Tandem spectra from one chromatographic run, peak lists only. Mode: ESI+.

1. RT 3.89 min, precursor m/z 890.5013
strong (>30%): 230.188 312.160
medium (5-30%): 208.206 313.164
weak (<5%): 209.209 231.191 290.178

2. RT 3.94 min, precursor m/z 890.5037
strong (>30%): 230.188 312.160
medium (5-30%): 208.206 313.164
weak (<5%): 209.210 231.192 290.179

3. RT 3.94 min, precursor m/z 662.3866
strong (>30%): 234.124 249.171 277.166 390.250
medium (5-30%): 229.155 278.169 290.179 342.239 362.255 391.253

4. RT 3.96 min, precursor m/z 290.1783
strong (>30%): 208.206 290.178
medium (5-30%): 209.209

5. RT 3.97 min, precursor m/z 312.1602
strong (>30%): 208.206 230.188
medium (5-30%): 156.011 156.077 209.209
weak (<5%): 157.015 231.191 245.104 248.900 312.161

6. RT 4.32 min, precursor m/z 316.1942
strong (>30%): 234.222 316.194
weak (<5%): 135.104 235.206 235.225

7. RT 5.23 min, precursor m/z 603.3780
strong (>30%): 287.117 305.127
medium (5-30%): 116.986 227.096 245.106 269.106 306.131 313.205 328.143 373.226

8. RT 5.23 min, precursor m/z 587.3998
strong (>30%): 271.139 289.150
medium (5-30%): 119.019 272.141 290.152 312.166
weak (<5%): 247.139 253.129 313.168 375.259

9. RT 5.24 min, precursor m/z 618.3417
strong (>30%): 242.060 243.068 278.081 285.078 303.089
medium (5-30%): 170.003 198.034 226.029 240.080 302.080

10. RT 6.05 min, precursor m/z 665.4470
strong (>30%): 297.155 315.165
medium (5-30%): 119.019 189.024 237.133 255.144 279.144 298.157 316.168 338.182

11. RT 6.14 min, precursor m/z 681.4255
strong (>30%): 313.132
medium (5-30%): 116.986 211.101 229.111 253.111 271.122 314.135 331.143 347.226 354.159

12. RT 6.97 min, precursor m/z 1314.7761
strong (>30%): 284.222 482.286 500.297 595.370 613.381
medium (5-30%): 329.182 399.249 596.373 726.464 795.487

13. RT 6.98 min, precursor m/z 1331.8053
strong (>30%): 482.286 500.297 595.370 613.381
medium (5-30%): 284.221 329.182 442.266 596.374 726.466 795.487

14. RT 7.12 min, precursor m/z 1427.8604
strong (>30%): 482.286 500.297 595.370 613.381
medium (5-30%): 284.222 399.249 442.266 596.373 726.465 795.486

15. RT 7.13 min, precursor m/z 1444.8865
strong (>30%): 482.286 500.297 595.370 613.381 726.465
medium (5-30%): 284.222 442.266 596.374 795.486 908.571

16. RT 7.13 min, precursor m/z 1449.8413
strong (>30%): 1449.843
medium (5-30%): 161.094 1051.603
weak (<5%): 149.164 193.894 597.376 1052.600 1274.793 1302.786 1431.828

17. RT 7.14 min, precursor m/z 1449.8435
strong (>30%): 1449.843
medium (5-30%): 161.088 161.094 1051.599
weak (<5%): 459.226 495.569 567.353 775.537 1320.804 1401.080

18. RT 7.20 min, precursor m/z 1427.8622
strong (>30%): 284.222 482.286 500.297 595.370 613.381
medium (5-30%): 256.227 399.249 596.374 726.465 795.484

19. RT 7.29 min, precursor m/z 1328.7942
strong (>30%): 284.222 482.287 500.297 595.371 613.381
medium (5-30%): 329.182 399.249 596.374 726.466 795.487

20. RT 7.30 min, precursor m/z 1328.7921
strong (>30%): 284.222 482.286 500.297 595.371 613.381
medium (5-30%): 329.182 399.250 596.372 726.464 795.488

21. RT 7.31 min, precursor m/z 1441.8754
strong (>30%): 482.286 500.297 595.370 613.381
medium (5-30%): 242.150 284.222 399.249 596.374 726.465 795.487

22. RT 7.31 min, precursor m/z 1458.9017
strong (>30%): 482.286 500.297 595.371 613.381 726.465
medium (5-30%): 284.222 399.249 596.374 795.487 813.498

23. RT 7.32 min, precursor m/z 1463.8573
strong (>30%): 1463.858
medium (5-30%): 1065.616
weak (<5%): 596.378 597.379 1066.621 1082.199 1335.738 1419.854 1445.848 1456.021

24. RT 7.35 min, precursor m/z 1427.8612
strong (>30%): 468.271 486.281 581.355 599.365
medium (5-30%): 242.150 284.222 399.249 712.449 781.471 799.481

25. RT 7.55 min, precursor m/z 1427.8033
strong (>30%): 256.227 284.222 312.155 482.287 595.371
medium (5-30%): 284.161 329.182 460.221 567.375 613.326

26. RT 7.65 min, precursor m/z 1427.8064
strong (>30%): 256.227 284.222 312.155 482.287 595.370
medium (5-30%): 284.160 329.182 567.374 572.293 726.409

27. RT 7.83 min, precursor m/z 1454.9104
strong (>30%): 256.227 284.222 312.155 482.287 595.370
medium (5-30%): 329.182 425.238 567.374 572.294 708.453

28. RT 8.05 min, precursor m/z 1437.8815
strong (>30%): 284.258 312.155 312.253 510.318 623.402
medium (5-30%): 284.160 329.182 424.256 442.267 595.405

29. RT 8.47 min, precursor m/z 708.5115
strong (>30%): 495.266 551.328 607.391
medium (5-30%): 439.204 496.269 552.332 608.394 663.454
weak (<5%): 123.080 664.458

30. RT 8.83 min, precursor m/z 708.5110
strong (>30%): 495.266 551.329 607.391
medium (5-30%): 439.204 496.269 552.331 608.395 663.454 664.456
weak (<5%): 123.080

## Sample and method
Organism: Pseudomonas sp. OK266
MS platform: Q Exactive
Run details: material: culture supernatant; strain: Pseudomonas sp. OK266; method: C18 reverse phase, positive mode, Q Exactive; medium: R2A; extract: methanol-water (1:1)
Project: Populus trees 153 microbial isolates
